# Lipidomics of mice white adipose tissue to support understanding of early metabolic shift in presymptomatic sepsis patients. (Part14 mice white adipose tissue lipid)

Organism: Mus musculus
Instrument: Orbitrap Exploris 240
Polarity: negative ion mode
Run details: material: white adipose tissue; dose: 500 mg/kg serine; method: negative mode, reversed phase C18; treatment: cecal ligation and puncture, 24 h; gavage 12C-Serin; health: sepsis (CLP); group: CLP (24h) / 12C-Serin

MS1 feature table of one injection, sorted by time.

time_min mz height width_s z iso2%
13.78 1026.248 3.1e5 5 1 74
13.78 661.109 2.9e5 5 1 -
13.78 964.211 2.0e5 4 - -
13.78 790.145 1.9e5 7 - -
13.78 229.921 1.8e5 13 - -
13.78 259.934 1.6e5 9 - -
13.78 576.863 1.5e5 14 - -
13.79 521.082 9.4e5 5 1 37
13.79 242.943 8.2e5 15 - -
13.79 790.401 6.1e5 5 1 80
13.79 1191.097 5.0e5 4 1 97
13.79 800.430 3.9e5 3 - -
13.79 977.231 3.2e5 4 1 -
13.79 421.226 3.1e5 7 - -
13.79 316.948 3.0e5 12 - -
13.79 708.547 2.8e5 4 - -
13.79 1056.046 2.4e5 8 - -
13.79 1025.241 2.3e5 4 - -
13.79 205.988 2.2e5 15 - -
13.79 343.994 2.1e5 13 - -
13.79 420.841 2.0e5 8 - -
13.79 1058.044 1.9e5 7 - -
13.79 492.361 1.6e5 11 - -
13.79 1118.128 1.6e5 4 - -
13.79 229.874 1.5e5 14 - -
13.79 1042.122 1.5e5 4 - -
13.80 709.543 9.3e5 5 1 -
13.80 1264.139 9.2e5 10 1 74
13.80 877.125 6.6e5 3 1 76
13.80 378.918 4.9e5 100 - -
13.80 310.931 4.7e5 18 - -
13.80 655.508 3.9e5 4 1 -
13.80 781.505 3.6e5 5 - -
13.80 1431.118 3.6e5 12 1 -
13.80 1329.194 3.3e5 12 - -
13.80 239.949 3.0e5 10 - -
13.80 446.905 2.5e5 7 - -
13.80 297.153 1.9e5 16 - -
13.80 810.459 1.8e5 3 - -
13.80 294.953 1.6e5 14 - -
13.81 780.372 5.7e5 5 1 102
13.81 1323.106 4.0e5 3 1 -
13.81 1204.282 3.8e5 3 1 -
13.81 1203.281 2.9e5 3 - -
13.81 787.074 2.4e5 5 - -
13.81 225.897 2.2e5 14 - -
13.81 508.876 1.8e5 14 - -
13.83 1154.194 5.5e5 10 1 71
13.83 784.367 2.2e5 6 - -
13.83 1076.188 2.1e5 7 - -
13.83 1075.186 1.8e5 10 - -
13.83 221.842 1.7e5 13 - -
13.83 995.078 1.6e5 12 - -
13.83 1080.189 1.6e5 5 - -
13.84 1161.153 2.9e5 8 1 -
13.84 1254.143 2.4e5 5 - -
13.84 1077.189 2.3e5 5 1 61
13.84 207.837 2.1e5 13 - -
13.84 1071.278 1.5e5 3 - -
13.84 1174.108 1.4e5 3 1 96
13.85 1101.260 7.7e5 7 1 94
13.85 638.573 6.8e5 4 1 -
13.85 567.088 5.9e5 4 1 30
13.85 664.588 3.4e5 3 1 -
13.85 772.585 3.2e5 5 1 -
13.85 1398.034 2.8e5 4 1 -
13.85 1144.132 2.4e5 3 - -
13.85 1441.189 1.6e5 8 - -
13.85 263.889 1.5e5 8 - -
13.86 1091.222 1.2e6 4 1 -
13.86 1147.093 9.8e5 10 1 -
13.86 461.116 6.2e5 5 1 28
13.86 1096.217 5.6e5 3 - -
13.86 1173.222 5.5e5 3 1 -
13.86 803.105 4.7e5 4 - -
13.86 1038.235 3.2e5 3 - -
13.86 1388.004 3.1e5 3 1 -
13.86 1379.108 2.5e5 3 1 -
13.86 1057.044 2.3e5 9 - -
13.86 1055.048 2.3e5 4 - -
13.86 1330.035 2.2e5 3 - -
13.86 628.544 2.0e5 3 - -
13.86 655.563 2.0e5 3 - -
13.86 1114.226 1.7e5 4 - -
13.86 1257.142 1.6e5 5 1 -
13.86 927.677 1.5e5 4 - -
13.87 1249.216 7.7e5 5 1 52
13.87 859.690 6.2e5 5 1 20
13.87 854.672 3.5e5 4 1 -
13.87 893.155 2.8e5 5 1 -
13.87 806.104 1.6e5 5 - -
13.87 299.002 1.5e5 6 - -
13.88 1247.219 5.9e5 4 1 -
13.88 1163.217 3.6e5 4 - -
13.88 1279.298 2.7e5 5 - -
13.88 622.577 2.4e5 3 - -
13.88 205.840 1.8e5 12 - -
13.88 1379.221 1.6e5 5 1 -
13.89 1263.137 6.6e5 11 - -
13.89 828.656 4.1e5 4 1 -
13.89 219.845 2.6e5 8 - -
13.89 261.892 2.1e5 6 - -
13.89 806.388 1.7e5 3 - -
13.89 1416.158 1.5e5 3 - -
13.90 1156.186 2.8e5 3 - -
13.90 735.558 2.4e5 3 - -
13.90 1303.211 2.2e5 8 - -
13.90 1204.176 1.6e5 3 - -
13.91 707.594 4.1e5 3 - -
13.91 833.675 2.4e5 4 - -
13.91 1355.187 1.8e5 3 1 -
13.91 1353.190 1.7e5 3 - -
13.91 1214.133 1.7e5 3 - -
13.92 680.575 8.0e5 3 1 33
13.93 952.235 1.2e6 4 1 37
13.93 803.105 4.9e5 3 1 -
13.93 1173.230 4.2e5 5 - -
13.93 1388.170 4.1e5 6 - -
13.93 871.689 3.3e5 5 - -
13.93 895.154 3.1e5 3 - -
13.93 1387.169 2.8e5 6 - -
13.93 877.212 2.1e5 6 - -
13.95 664.588 1.2e6 4 1 -
13.95 951.233 1.2e6 4 - -
13.95 1039.233 1.1e6 3 1 -
13.95 1346.229 1.0e6 5 1 -
13.95 1037.235 9.4e5 4 1 -
13.95 1273.306 9.1e5 5 1 -
13.95 1248.500 8.0e5 3 - -
13.95 791.143 7.6e5 5 - -
13.95 935.112 6.7e5 3 1 51
13.95 1012.200 6.5e5 6 1 60
13.95 1011.200 5.8e5 10 - -
13.95 201.071 3.7e5 5 - -
13.95 1374.181 3.6e5 6 - -
13.95 878.213 3.3e5 5 - -
13.95 1103.186 3.1e5 6 - -
13.95 1364.143 2.6e5 5 1 97
13.95 514.893 2.5e5 10 - -
13.95 654.559 2.0e5 5 - -
13.95 581.526 1.8e5 11 - -
13.96 521.082 1.2e6 3 - -
13.96 1026.250 7.7e5 3 1 65
13.96 203.074 7.2e5 4 - -
13.96 1101.260 7.1e5 5 1 109
13.96 523.081 3.8e5 3 - -
13.96 729.177 2.6e5 5 - -
13.96 1304.217 2.2e5 29 - -
13.96 227.492 2.2e5 5 - -
13.96 803.196 1.8e5 10 - -
13.97 913.662 1.1e6 5 1 -
13.98 981.649 4.7e5 4 - -
13.98 1151.189 4.7e5 18 - -
13.98 671.100 3.1e5 8 - -
13.98 1381.217 2.8e5 9 - -
13.99 1181.180 3.0e5 7 - -
13.99 1240.140 2.9e5 2 - -
13.99 835.647 2.5e5 4 - -
13.99 1223.130 2.1e5 3 - -
13.99 1279.298 1.9e5 3 - -
13.99 1111.308 1.8e5 3 - -
14.00 1194.161 1.2e6 3 1 65
14.00 1192.163 8.1e5 3 1 -
14.00 1183.269 7.6e5 3 1 99
14.00 1202.193 7.1e5 3 - -
14.00 1212.223 3.5e5 3 - -
14.00 1214.222 3.0e5 3 1 -
14.01 1184.130 3.9e5 5 1 95
14.01 1183.131 2.6e5 3 - -
14.01 1325.106 1.5e5 3 - -
14.02 757.583 2.2e5 3 - -
14.02 1302.213 1.4e5 6 - -
14.03 858.667 3.8e5 4 1 -
14.03 1319.143 1.7e5 3 - -
14.04 1328.039 3.1e5 5 1 -
14.04 1320.142 2.5e5 3 1 60
14.04 371.901 1.7e5 14 - -
14.04 1338.068 1.7e5 5 - -
14.04 1305.214 1.5e5 13 - -
14.04 1352.110 1.4e5 5 - -
14.05 1144.133 1.3e6 5 1 -
14.05 1120.240 1.1e6 3 - -
14.05 1126.209 7.1e5 4 1 53
14.05 1330.039 6.5e5 5 1 63
14.05 1125.208 6.1e5 4 - -
14.05 1234.260 5.9e5 3 1 69
14.05 1039.232 5.3e5 4 - -
14.05 995.077 4.1e5 5 1 76
14.05 1122.239 4.0e5 5 1 41
14.05 1233.264 4.0e5 3 - -
14.05 1339.072 2.7e5 5 1 97
14.05 1182.116 2.5e5 6 - -
14.05 1303.213 2.2e5 12 - -
14.05 972.191 1.7e5 6 - -
14.05 893.156 1.5e5 3 - -
14.06 1114.228 2.6e5 5 - -
14.06 1083.240 1.5e5 3 - -
14.08 789.144 1.2e6 4 1 59
14.08 1205.262 9.4e5 3 1 -
14.08 637.589 3.3e5 5 1 -
